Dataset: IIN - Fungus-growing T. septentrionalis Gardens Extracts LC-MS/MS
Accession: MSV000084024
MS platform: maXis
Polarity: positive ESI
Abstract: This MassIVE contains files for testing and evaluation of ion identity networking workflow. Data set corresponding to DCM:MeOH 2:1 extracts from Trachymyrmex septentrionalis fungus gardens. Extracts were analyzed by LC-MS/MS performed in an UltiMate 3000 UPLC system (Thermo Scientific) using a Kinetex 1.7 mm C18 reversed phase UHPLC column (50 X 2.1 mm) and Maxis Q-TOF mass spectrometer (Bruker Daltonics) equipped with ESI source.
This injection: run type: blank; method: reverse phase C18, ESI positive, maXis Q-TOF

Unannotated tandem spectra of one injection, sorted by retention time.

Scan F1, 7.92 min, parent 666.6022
mz = [171.014, 622.032, 391.305, 392.314, 153.005, 137.008, 643.583, 644.585, 121.017, 664.414, 373.289, 645.588, 393.309, 138.007, 393.253, 407.312, 351.257, 382.295, 625.595, 389.287, 272.153, 451.335];
intensity = [999, 888, 574, 532, 439, 428, 407, 302, 285, 168, 166, 158, 152, 145, 134, 127, 121, 119, 119, 118, 114, 112];

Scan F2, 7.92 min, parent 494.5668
mz = [494.562, 139.076, 437.854, 287.000, 478.553, 110.065, 336.153, 164.929, 226.227, 127.116, 183.955, 307.120, 242.285, 255.093, 382.299, 479.843, 332.028, 367.726, 305.153, 343.844, 368.382, 309.104];
intensity = [999, 130, 128, 111, 98, 96, 96, 92, 92, 86, 85, 84, 75, 75, 73, 65, 62, 62, 60, 59, 55, 48];

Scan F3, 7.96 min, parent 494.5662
mz = [494.566, 271.323, 429.306, 436.505, 239.108, 367.803, 95.079, 295.156, 307.130, 490.306];
intensity = [999, 110, 83, 82, 76, 72, 68, 54, 50, 30];

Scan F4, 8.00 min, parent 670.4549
mz = [670.459, 391.310, 622.026, 392.309, 393.302, 171.011, 645.588, 153.003, 121.015, 623.036, 141.014, 123.043, 267.998, 632.448, 138.007, 376.301, 544.491, 104.979, 131.106, 667.414, 172.015, 644.588];
intensity = [999, 376, 286, 275, 239, 226, 177, 170, 136, 125, 122, 121, 111, 110, 105, 104, 102, 100, 92, 90, 88, 85];

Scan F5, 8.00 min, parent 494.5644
mz = [494.567, 299.348, 459.383, 224.962, 322.361, 190.167, 250.207, 434.362, 492.343, 369.196, 419.189, 388.214, 254.112, 492.387, 282.804];
intensity = [999, 103, 100, 93, 92, 90, 67, 66, 65, 55, 55, 51, 45, 41, 38];

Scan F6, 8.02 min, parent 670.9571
mz = [670.955, 645.599, 126.030, 623.033, 171.022, 137.004, 391.307, 545.365, 622.027, 622.072, 392.311, 483.360, 117.035, 374.294, 299.139, 139.003, 356.142, 298.266, 156.021, 667.648, 225.036, 271.151];
intensity = [999, 186, 106, 98, 97, 95, 92, 92, 90, 89, 83, 83, 83, 80, 79, 77, 77, 73, 71, 70, 67, 67];

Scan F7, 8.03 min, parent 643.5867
mz = [171.013, 137.008, 121.012, 153.005, 391.301, 155.018, 172.014, 643.586, 392.306, 641.434, 625.564, 640.931, 139.018, 138.010, 173.005, 174.942, 154.999, 374.296, 106.977, 558.413, 156.991, 157.038];
intensity = [999, 535, 318, 314, 269, 245, 138, 131, 119, 108, 83, 83, 71, 69, 56, 53, 49, 46, 45, 44, 44, 43];

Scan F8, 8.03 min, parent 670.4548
mz = [670.453, 622.027, 171.012, 233.169, 313.203, 392.304, 644.586, 291.220, 645.586, 373.287, 563.379, 117.093, 391.301, 278.216, 142.075, 121.004, 244.167, 295.192, 643.581, 668.367, 331.213, 299.069];
intensity = [999, 138, 98, 75, 61, 61, 60, 58, 55, 54, 54, 53, 51, 44, 41, 38, 36, 36, 36, 36, 36, 35];

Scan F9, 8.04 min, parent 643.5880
mz = [171.013, 153.002, 121.015, 391.304, 137.008, 155.019, 392.309, 643.587, 125.102, 641.431, 173.010, 122.011, 121.054, 141.071, 136.099, 483.356, 407.290, 136.088, 156.018, 476.327, 138.997, 154.001];
intensity = [999, 647, 426, 363, 342, 175, 168, 143, 75, 71, 68, 61, 55, 54, 52, 52, 50, 50, 47, 47, 46, 46];

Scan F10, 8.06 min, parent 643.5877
mz = [171.014, 121.015, 391.306, 153.007, 137.010, 155.017, 643.590, 392.316, 173.014, 169.032, 641.422, 96.092, 263.248, 189.084, 138.993, 626.573, 266.108, 625.573, 139.005, 122.010, 641.925, 373.295];
intensity = [999, 591, 391, 327, 324, 191, 140, 122, 96, 89, 83, 70, 65, 64, 62, 59, 59, 59, 57, 55, 55, 53];

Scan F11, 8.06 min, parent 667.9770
mz = [622.033, 391.310, 171.017, 643.587, 392.306, 121.013, 644.592, 623.035, 175.131, 137.007, 645.594, 665.426, 139.005, 172.012, 117.093, 505.336, 373.302, 389.245, 311.292, 385.232, 153.006, 313.204];
intensity = [999, 558, 213, 213, 207, 162, 151, 127, 121, 115, 107, 102, 99, 94, 92, 92, 86, 85, 80, 77, 73, 68];

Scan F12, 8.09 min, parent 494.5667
mz = [494.565, 270.314, 355.127, 451.282, 478.991, 300.158, 307.184, 479.976, 298.354, 437.493];
intensity = [999, 162, 94, 89, 86, 76, 74, 73, 70, 46];

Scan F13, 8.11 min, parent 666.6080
mz = [622.033, 171.013, 121.015, 137.008, 155.021, 391.308, 153.004, 122.017, 539.993, 392.310, 115.075, 156.998, 281.144, 643.517, 156.027, 643.576, 499.349, 139.006, 625.613, 277.176, 651.595, 368.344];
intensity = [999, 807, 640, 425, 242, 237, 220, 211, 174, 119, 108, 106, 92, 92, 87, 75, 74, 73, 72, 66, 64, 63];

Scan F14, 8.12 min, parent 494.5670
mz = [494.567, 197.203, 270.314, 389.235, 411.305, 137.016, 141.097, 237.960, 389.809, 289.216, 198.190, 434.144, 445.359, 481.176, 476.417, 401.197];
intensity = [999, 173, 115, 102, 100, 98, 95, 94, 79, 75, 72, 67, 60, 46, 44, 42];

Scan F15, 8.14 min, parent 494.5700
mz = [494.564, 198.210, 125.058, 242.853, 351.231, 119.085, 194.921, 167.148, 492.317, 410.446, 270.319, 172.019, 287.123, 377.227, 437.325, 213.169, 396.292, 377.352, 198.186, 492.554, 443.873, 492.241];
intensity = [999, 139, 114, 83, 79, 67, 59, 58, 58, 57, 51, 47, 46, 46, 46, 45, 41, 40, 39, 39, 35, 32];

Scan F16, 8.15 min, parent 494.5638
mz = [494.566, 399.933, 453.289, 270.314, 350.228, 121.016, 137.012, 219.119, 492.517, 301.231, 433.274, 346.282, 157.002, 271.311, 407.329, 312.024, 415.437];
intensity = [999, 157, 136, 128, 106, 105, 99, 92, 78, 75, 69, 64, 54, 53, 47, 43, 39];

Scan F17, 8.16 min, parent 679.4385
mz = [679.439, 212.152, 288.166, 98.106, 342.209, 237.172, 135.107, 537.128, 521.079, 505.348, 423.195, 293.235, 485.246, 250.219, 525.346, 630.403, 481.359, 505.376, 229.156, 350.274, 491.426, 590.385];
intensity = [999, 247, 217, 197, 195, 177, 165, 164, 160, 158, 155, 154, 152, 150, 148, 146, 144, 140, 136, 136, 136, 136];

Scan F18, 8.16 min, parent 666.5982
mz = [391.304, 171.014, 622.033, 643.580, 644.584, 392.303, 625.576, 623.034, 153.003, 407.298, 645.592, 621.979, 137.006, 373.301, 186.122, 329.230, 294.241, 396.182, 157.013, 119.997, 374.305, 626.574];
intensity = [999, 610, 594, 492, 401, 347, 235, 213, 188, 157, 142, 131, 113, 102, 85, 78, 77, 75, 75, 73, 72, 71];

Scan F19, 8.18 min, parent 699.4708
mz = [699.477, 371.166, 375.094, 234.181, 213.001, 420.358, 697.391, 100.073, 559.537, 291.213, 433.217, 697.426, 482.377, 641.004, 214.983, 371.136, 670.951, 322.086, 417.337, 511.204, 427.242, 523.525];
intensity = [999, 129, 119, 102, 101, 101, 98, 97, 89, 83, 81, 79, 78, 78, 77, 77, 77, 75, 73, 72, 70, 67];

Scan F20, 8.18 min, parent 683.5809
mz = [353.285, 354.281, 152.993, 199.009, 359.284, 681.309, 341.254, 350.267, 356.073, 121.015, 391.309, 233.177, 314.159, 267.231, 625.504, 335.319, 460.139, 315.158, 151.071, 201.123, 355.294, 462.479];
intensity = [999, 211, 156, 151, 147, 126, 118, 117, 117, 113, 110, 106, 101, 100, 96, 95, 95, 93, 92, 90, 88, 85];

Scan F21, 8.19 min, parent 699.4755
mz = [699.473, 175.135, 311.290, 191.182, 680.467, 697.406, 213.008, 117.091, 273.186, 385.216, 115.073, 228.997, 339.180, 697.014, 371.223, 227.175, 299.066, 405.127, 679.556, 331.310, 327.161, 386.315];
intensity = [999, 73, 64, 58, 54, 53, 53, 52, 51, 47, 46, 46, 45, 42, 42, 38, 38, 38, 38, 37, 37, 37];

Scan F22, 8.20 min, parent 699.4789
mz = [699.478, 175.130, 658.965, 612.900, 437.180, 666.085, 442.336, 391.249, 101.043, 173.115, 389.251, 445.121, 95.085, 245.039, 597.470, 475.206, 483.287, 191.172, 233.111, 213.011, 142.949, 390.266];
intensity = [999, 52, 51, 38, 36, 35, 34, 34, 33, 33, 33, 32, 32, 31, 31, 31, 31, 29, 29, 28, 28, 28];

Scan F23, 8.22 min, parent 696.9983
mz = [175.133, 117.092, 313.196, 447.300, 693.367, 243.125, 171.017, 291.198, 695.457, 387.769, 313.274, 291.228, 671.612, 273.174, 621.437, 173.114, 449.286, 692.662, 518.218, 598.485, 631.026, 686.796];
intensity = [999, 640, 616, 552, 438, 426, 409, 379, 379, 358, 337, 329, 308, 295, 295, 287, 287, 287, 245, 245, 240, 240];

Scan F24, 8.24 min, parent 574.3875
mz = [574.394, 167.149, 162.903, 157.137, 572.852, 323.214, 487.314, 571.190, 301.980, 571.542, 544.360, 325.859, 427.974, 447.402, 554.828, 572.021, 405.327, 490.014, 533.258, 383.341, 526.131, 571.698];
intensity = [999, 129, 105, 102, 102, 98, 94, 91, 84, 80, 78, 77, 76, 72, 70, 70, 65, 65, 57, 56, 52, 52];

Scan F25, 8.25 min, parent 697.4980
mz = [694.453, 117.092, 233.178, 693.458, 175.136, 313.273, 376.135, 496.324, 365.256, 365.305, 447.284, 412.253, 337.331, 446.025, 387.253, 427.303, 562.364, 678.646, 397.207, 398.256, 317.070, 459.760];
intensity = [999, 990, 921, 861, 692, 568, 509, 481, 467, 463, 440, 417, 390, 376, 371, 367, 358, 344, 339, 339, 330, 330];

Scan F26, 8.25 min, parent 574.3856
mz = [574.386, 571.534, 345.216, 291.023, 194.074, 249.179, 473.391, 320.124, 377.062, 541.368, 433.337, 497.334, 572.033, 572.240, 571.456, 529.452, 486.407, 290.154, 570.815, 325.876, 389.307, 554.647];
intensity = [999, 157, 133, 125, 121, 120, 108, 100, 97, 96, 95, 93, 83, 78, 74, 72, 69, 62, 60, 47, 46, 43];

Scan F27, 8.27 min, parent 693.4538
mz = [693.452, 437.217, 505.349, 211.095, 189.113, 227.130, 506.346, 125.095, 438.214, 117.094, 646.723, 691.505, 507.367, 233.174, 691.401, 484.365, 485.369, 172.120, 231.160, 577.512, 257.249, 171.109];
intensity = [999, 180, 176, 58, 49, 43, 38, 32, 25, 20, 20, 19, 18, 17, 17, 17, 16, 16, 16, 15, 15, 15];

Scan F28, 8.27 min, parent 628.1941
mz = [355.069, 223.064, 299.062, 225.044, 285.009, 356.070, 266.998, 281.052, 357.067, 359.031, 300.062, 371.097, 224.064, 341.018, 226.043, 429.088, 286.010, 149.044, 267.997, 301.061, 282.054, 207.033];
intensity = [999, 519, 436, 347, 343, 322, 237, 192, 186, 173, 165, 134, 127, 111, 98, 96, 96, 82, 78, 78, 78, 75];

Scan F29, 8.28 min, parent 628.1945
mz = [355.070, 223.064, 299.062, 285.010, 356.070, 359.029, 225.041, 266.999, 281.051, 286.010, 300.064, 341.019, 357.066, 371.099, 207.033, 224.061, 149.044, 360.030, 282.055, 167.056, 226.044, 429.089];
intensity = [999, 606, 491, 424, 340, 288, 271, 224, 218, 175, 175, 169, 156, 131, 125, 110, 82, 79, 77, 76, 75, 70];

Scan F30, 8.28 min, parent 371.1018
mz = [285.008, 267.002, 299.060, 267.998, 286.005, 268.980, 101.051, 303.032, 121.094, 287.006, 369.417, 169.040, 149.059, 283.034, 300.057, 284.037, 200.117, 150.052, 356.077, 265.009, 250.972, 357.053];
intensity = [999, 704, 279, 258, 172, 142, 140, 128, 115, 113, 108, 101, 98, 96, 91, 89, 85, 76, 75, 74, 70, 70];

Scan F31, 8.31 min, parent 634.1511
mz = [329.240, 223.065, 300.063, 360.078, 355.059, 372.092, 615.506, 209.084, 632.421, 337.253, 542.118, 631.452, 265.017, 212.063, 196.069, 213.123, 169.051, 270.975, 613.332, 299.057, 611.466, 359.055];
intensity = [999, 962, 905, 897, 794, 794, 747, 710, 710, 691, 691, 691, 681, 672, 654, 635, 625, 625, 625, 607, 598, 579];

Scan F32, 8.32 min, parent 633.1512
mz = [633.153, 357.067, 225.062, 224.067, 347.106, 373.088, 161.126, 358.078, 342.301, 167.051, 321.112, 149.049, 262.812, 210.054, 286.012, 281.243, 287.011, 123.114, 302.064, 630.363, 137.098, 265.195];
intensity = [999, 239, 202, 196, 169, 168, 161, 155, 153, 147, 147, 145, 145, 144, 130, 118, 118, 115, 114, 114, 111, 111];

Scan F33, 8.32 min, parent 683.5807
mz = [353.286, 354.291, 171.012, 115.079, 350.790, 97.078, 391.317, 392.300, 359.781, 552.317, 431.293, 267.168, 369.233, 617.165, 354.359, 139.022, 286.252, 589.252, 374.119, 503.308, 307.184, 379.241];
intensity = [999, 924, 542, 282, 268, 240, 235, 223, 213, 195, 179, 173, 173, 173, 171, 166, 162, 160, 156, 148, 142, 142];

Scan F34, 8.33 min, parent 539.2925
mz = [536.617, 536.570, 537.617, 282.281, 155.177, 299.305, 537.584, 181.194, 224.135, 312.322, 227.198, 517.186, 285.180, 226.929, 536.452, 281.303, 199.143, 184.895, 312.309, 536.422, 313.288, 249.031];
intensity = [999, 633, 609, 516, 329, 323, 286, 277, 277, 271, 264, 261, 255, 246, 243, 240, 231, 218, 209, 209, 206, 194];

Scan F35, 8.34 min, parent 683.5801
mz = [353.278, 231.161, 141.017, 171.026, 121.016, 644.602, 335.256, 681.570, 341.314, 527.982, 350.281, 351.163, 415.242, 359.273, 591.319, 680.489, 341.264, 213.179, 364.354, 421.138, 247.012, 353.231];
intensity = [999, 203, 188, 174, 169, 164, 158, 153, 150, 150, 148, 148, 148, 145, 141, 131, 127, 126, 114, 110, 107, 105];

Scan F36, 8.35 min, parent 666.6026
mz = [171.015, 622.025, 153.003, 391.305, 137.008, 392.302, 121.014, 373.294, 155.018, 623.035, 374.293, 173.005, 664.429, 262.181, 391.350, 393.308, 605.442, 663.464, 124.116, 223.165, 146.917, 477.353];
intensity = [999, 836, 531, 494, 425, 412, 368, 365, 314, 229, 211, 197, 182, 144, 144, 144, 120, 120, 117, 117, 114, 110];

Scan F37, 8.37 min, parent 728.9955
mz = [728.999, 135.043, 525.413, 164.163, 727.309, 291.219, 443.401, 458.081, 293.077, 403.778, 213.004, 534.162, 718.861, 369.292, 467.549, 725.729, 527.223, 427.304, 469.343, 254.935, 374.123, 442.304];
intensity = [999, 158, 123, 109, 103, 100, 97, 96, 91, 91, 89, 84, 84, 80, 80, 80, 79, 76, 75, 73, 73, 67];

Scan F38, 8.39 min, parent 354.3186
mz = [99.064, 117.075, 113.081, 111.064, 101.043, 97.099, 313.291, 295.283, 149.100, 131.090, 127.096, 102.043, 145.108, 197.177, 147.083, 104.064, 314.287, 332.302, 95.029, 253.231, 331.300, 96.094];
intensity = [999, 905, 788, 721, 647, 405, 339, 326, 324, 314, 311, 309, 287, 250, 242, 226, 220, 205, 200, 200, 198, 196];

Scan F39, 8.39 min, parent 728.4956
mz = [728.497, 117.094, 661.457, 331.721, 186.123, 239.091, 327.026, 173.116, 255.052, 726.528, 162.987, 139.076, 175.135, 452.273, 279.250, 593.539, 118.061, 387.274, 464.279, 476.232, 583.233, 361.305];
intensity = [999, 41, 37, 36, 31, 29, 28, 28, 28, 27, 27, 26, 26, 26, 24, 23, 23, 23, 23, 23, 23, 22];

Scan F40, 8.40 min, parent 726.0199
mz = [117.090, 175.131, 233.176, 682.631, 331.214, 579.419, 683.668, 230.098, 173.124, 240.928, 487.335, 234.913, 688.430, 425.320, 270.947, 107.004, 661.099, 392.306, 235.176, 723.635, 371.172, 722.326];
intensity = [999, 858, 655, 262, 260, 250, 237, 230, 225, 223, 215, 213, 210, 205, 200, 198, 195, 188, 183, 183, 173, 173];

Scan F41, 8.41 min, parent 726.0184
mz = [175.134, 233.177, 117.089, 389.235, 291.214, 505.344, 545.380, 356.052, 722.488, 242.990, 619.373, 604.444, 567.334, 181.194, 195.179, 139.094, 548.052, 215.153, 333.270, 429.315, 534.453, 251.094];
intensity = [999, 745, 599, 337, 306, 267, 267, 251, 230, 222, 217, 214, 212, 199, 199, 194, 191, 186, 186, 178, 178, 175];

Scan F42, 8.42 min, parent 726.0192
mz = [233.169, 175.131, 291.219, 229.143, 487.316, 711.487, 400.244, 317.108, 448.292, 483.207, 720.525, 213.184, 332.219, 316.214, 483.724, 117.089, 255.128, 505.290, 215.149, 724.495, 561.359, 717.501];
intensity = [999, 488, 406, 299, 299, 291, 277, 245, 240, 234, 229, 226, 226, 223, 220, 217, 209, 209, 206, 206, 203, 203];

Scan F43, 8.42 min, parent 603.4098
mz = [603.405, 601.489, 179.001, 439.331, 323.069, 495.784, 365.131, 354.234, 312.332, 600.589, 147.119, 488.327, 435.121, 277.035, 324.983, 507.376, 242.850, 439.231, 564.924, 557.452, 280.202, 229.079];
intensity = [999, 62, 48, 48, 46, 43, 40, 39, 39, 39, 38, 37, 36, 34, 34, 34, 33, 32, 32, 31, 29, 27];

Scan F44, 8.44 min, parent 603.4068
mz = [603.404, 188.963, 157.128, 600.565, 186.933, 236.838, 429.214, 392.281, 460.140, 436.859, 601.480, 582.875, 279.150, 180.111, 273.177, 333.237, 355.318, 416.248, 558.040, 600.151, 482.987, 531.345];
intensity = [999, 105, 63, 61, 55, 54, 54, 53, 53, 51, 51, 50, 46, 45, 43, 43, 43, 42, 41, 40, 39, 39];

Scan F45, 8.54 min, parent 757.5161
mz = [757.525, 117.089, 414.197, 233.177, 143.053, 271.191, 175.126, 244.168, 561.005, 362.775, 512.430, 614.396, 539.459, 372.194, 288.953, 209.114, 291.261, 476.329, 606.403, 212.122, 559.121, 570.812];
intensity = [999, 198, 155, 132, 93, 93, 87, 83, 76, 74, 73, 70, 69, 66, 65, 65, 65, 65, 64, 63, 62, 60];

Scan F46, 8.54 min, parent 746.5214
mz = [175.133, 184.073, 157.104, 186.123, 184.891, 317.147, 291.218, 743.528, 377.274, 273.171, 117.090, 369.263, 233.179, 214.118, 431.349, 487.331, 603.545, 234.177, 519.337, 215.138, 447.282, 466.359];
intensity = [999, 520, 249, 222, 220, 218, 208, 208, 206, 196, 194, 192, 190, 183, 177, 177, 169, 159, 157, 155, 155, 151];

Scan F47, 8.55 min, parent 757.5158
mz = [757.516, 117.092, 175.133, 291.221, 755.554, 284.819, 484.349, 313.198, 755.046, 506.344, 198.182, 184.068, 227.135, 624.243, 657.438, 228.998, 497.406, 617.069, 134.031, 559.547, 233.157, 617.517];
intensity = [999, 130, 60, 44, 44, 40, 36, 35, 35, 35, 34, 33, 33, 33, 33, 31, 30, 30, 29, 29, 28, 28];

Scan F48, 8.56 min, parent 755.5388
mz = [175.133, 371.240, 429.290, 233.170, 719.485, 502.763, 133.113, 747.018, 447.302, 546.374, 524.380, 284.272, 575.559, 739.546, 365.144, 176.147, 349.254, 157.101, 186.130, 115.073, 292.062, 385.176];
intensity = [999, 799, 752, 676, 676, 605, 599, 576, 570, 540, 511, 505, 494, 476, 470, 464, 458, 435, 435, 423, 423, 423];

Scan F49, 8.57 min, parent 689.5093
mz = [689.516, 550.443, 521.398, 571.479, 449.397, 341.022, 181.951, 272.784, 124.095, 589.467, 143.085, 633.030, 434.268, 560.416, 686.415, 469.298, 470.328, 554.924, 687.605, 190.907, 505.441, 686.053];
intensity = [999, 150, 136, 130, 121, 113, 105, 105, 104, 104, 100, 99, 92, 91, 88, 85, 85, 85, 85, 83, 83, 81];

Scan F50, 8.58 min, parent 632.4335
mz = [632.424, 99.078, 358.058, 445.351, 191.172, 189.161, 207.135, 153.089, 329.180, 206.143, 288.973, 239.082, 373.099, 429.130, 292.299, 257.022, 111.052, 383.335, 239.129, 297.179, 455.331, 629.389];
intensity = [999, 65, 64, 60, 60, 56, 55, 50, 48, 47, 45, 43, 43, 41, 40, 38, 37, 35, 34, 34, 34, 34];

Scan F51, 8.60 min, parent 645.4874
mz = [645.491, 643.464, 507.449, 500.492, 421.289, 555.508, 587.417, 315.211, 122.011, 145.086, 643.406, 176.141, 217.107, 447.092, 374.306, 284.271, 511.309, 361.305, 382.127, 479.311, 470.324, 583.279];
intensity = [999, 144, 119, 112, 109, 92, 87, 85, 84, 81, 80, 79, 79, 79, 71, 70, 70, 66, 65, 62, 59, 59];

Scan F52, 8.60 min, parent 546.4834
mz = [546.486, 377.181, 528.479, 433.244, 104.972, 163.147, 378.165, 201.170, 494.992, 544.117, 156.085, 477.241, 378.190, 411.973, 247.235, 353.792, 299.316, 450.420, 321.131, 512.448, 544.366, 353.255];
intensity = [999, 486, 347, 335, 239, 234, 206, 204, 189, 181, 164, 156, 151, 151, 148, 148, 146, 146, 143, 123, 123, 121];

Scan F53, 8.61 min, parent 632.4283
mz = [632.432, 157.120, 356.075, 173.083, 629.368, 333.982, 335.064, 288.164, 538.521, 115.075, 575.476, 353.236, 291.116, 429.995, 211.023, 622.419, 260.914, 268.812, 630.427, 164.907, 371.154, 123.102];
intensity = [999, 143, 120, 106, 102, 98, 96, 91, 89, 87, 86, 84, 83, 78, 77, 76, 75, 75, 74, 73, 73, 71];

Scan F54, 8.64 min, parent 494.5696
mz = [410.430, 397.800, 149.132, 270.311, 354.369, 477.443, 166.126, 439.800, 197.197, 196.062, 121.007, 299.805, 239.184, 318.789, 300.338, 240.193, 434.183, 273.782, 192.975, 183.060, 363.791, 408.785];
intensity = [999, 793, 751, 634, 627, 599, 586, 572, 565, 558, 544, 524, 489, 482, 475, 469, 441, 420, 407, 400, 400, 372];

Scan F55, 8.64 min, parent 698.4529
mz = [698.452, 415.225, 397.230, 171.102, 512.403, 143.094, 189.106, 511.386, 227.133, 260.967, 414.257, 287.179, 512.153, 463.223, 274.040, 203.128, 429.184, 387.098, 575.455, 512.369, 643.574, 323.228];
intensity = [999, 472, 215, 180, 170, 167, 165, 131, 126, 123, 121, 120, 117, 115, 105, 98, 98, 95, 95, 94, 94, 92];

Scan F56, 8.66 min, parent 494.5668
mz = [494.565, 270.318, 492.510, 115.073, 169.022, 214.107, 475.398, 367.796, 329.193, 492.377, 458.370, 192.154, 195.015, 282.323, 165.158, 363.794, 336.802, 449.757, 147.915, 283.281, 163.149, 448.421];
intensity = [999, 130, 130, 109, 109, 104, 81, 76, 74, 73, 72, 72, 72, 69, 66, 63, 62, 61, 60, 54, 53, 51];

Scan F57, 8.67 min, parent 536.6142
mz = [536.612, 289.765, 365.172, 282.275, 283.287, 452.475, 313.267, 225.129, 285.349, 219.019, 496.362, 534.600, 99.081, 318.818, 225.214, 203.107, 282.249, 281.298, 187.005, 361.795, 141.116, 284.227];
intensity = [999, 321, 185, 184, 179, 174, 158, 148, 147, 139, 135, 135, 129, 124, 122, 116, 114, 113, 110, 110, 108, 108];

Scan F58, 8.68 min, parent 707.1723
mz = [707.168, 285.007, 357.060, 359.072, 360.023, 225.063, 225.032, 299.056, 355.059, 224.061, 223.063, 287.007, 356.072, 535.382, 147.072, 361.018, 342.028, 164.072, 359.015, 240.234, 441.304, 287.039];
intensity = [999, 120, 98, 81, 74, 71, 68, 66, 65, 65, 61, 61, 60, 56, 53, 49, 47, 46, 46, 44, 43, 41];

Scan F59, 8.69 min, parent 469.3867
mz = [469.393, 162.899, 328.818, 195.011, 275.104, 285.289, 145.102, 448.429, 270.320, 467.437, 431.828, 171.015, 226.214, 449.450, 413.846, 466.545, 282.071, 423.297, 381.318, 229.158];
intensity = [999, 134, 132, 121, 102, 101, 95, 94, 85, 83, 81, 80, 77, 77, 74, 71, 70, 65, 58, 57];

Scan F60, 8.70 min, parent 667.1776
mz = [359.028, 341.018, 225.042, 342.017, 239.096, 167.055, 361.026, 429.092, 360.028, 299.059, 355.070, 149.042, 207.036, 267.000, 285.008, 281.052, 343.015, 221.086, 147.067, 356.076, 430.087, 226.040];
intensity = [999, 779, 489, 344, 308, 252, 249, 240, 238, 205, 203, 183, 162, 160, 157, 153, 150, 138, 128, 110, 101, 99];

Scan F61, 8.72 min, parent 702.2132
mz = [355.070, 223.063, 356.068, 299.061, 285.008, 359.029, 267.000, 341.020, 225.046, 371.100, 357.069, 429.087, 281.053, 300.064, 167.057, 149.046, 286.010, 360.030, 361.028, 224.060, 282.050, 268.000];
intensity = [999, 541, 481, 469, 387, 372, 298, 293, 246, 217, 215, 188, 173, 152, 141, 138, 134, 131, 112, 92, 87, 80];

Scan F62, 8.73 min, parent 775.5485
mz = [117.092, 175.133, 233.173, 176.145, 291.209, 619.396, 234.178, 446.151, 389.264, 186.121, 371.254, 318.162, 617.191, 292.188, 173.121, 189.164, 345.119, 441.316, 561.335, 488.322, 157.131, 184.077];
intensity = [999, 939, 450, 266, 219, 197, 181, 178, 173, 170, 167, 154, 143, 142, 138, 138, 138, 137, 135, 132, 131, 131];

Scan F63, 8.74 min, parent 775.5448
mz = [117.092, 175.132, 233.176, 331.210, 255.161, 389.253, 447.294, 441.297, 313.195, 661.432, 242.852, 424.373, 429.277, 291.216, 545.372, 487.336, 187.126, 563.365, 773.600, 215.148, 279.208, 256.157];
intensity = [999, 761, 643, 315, 271, 229, 217, 213, 195, 177, 168, 164, 161, 151, 151, 150, 144, 134, 124, 119, 118, 115];
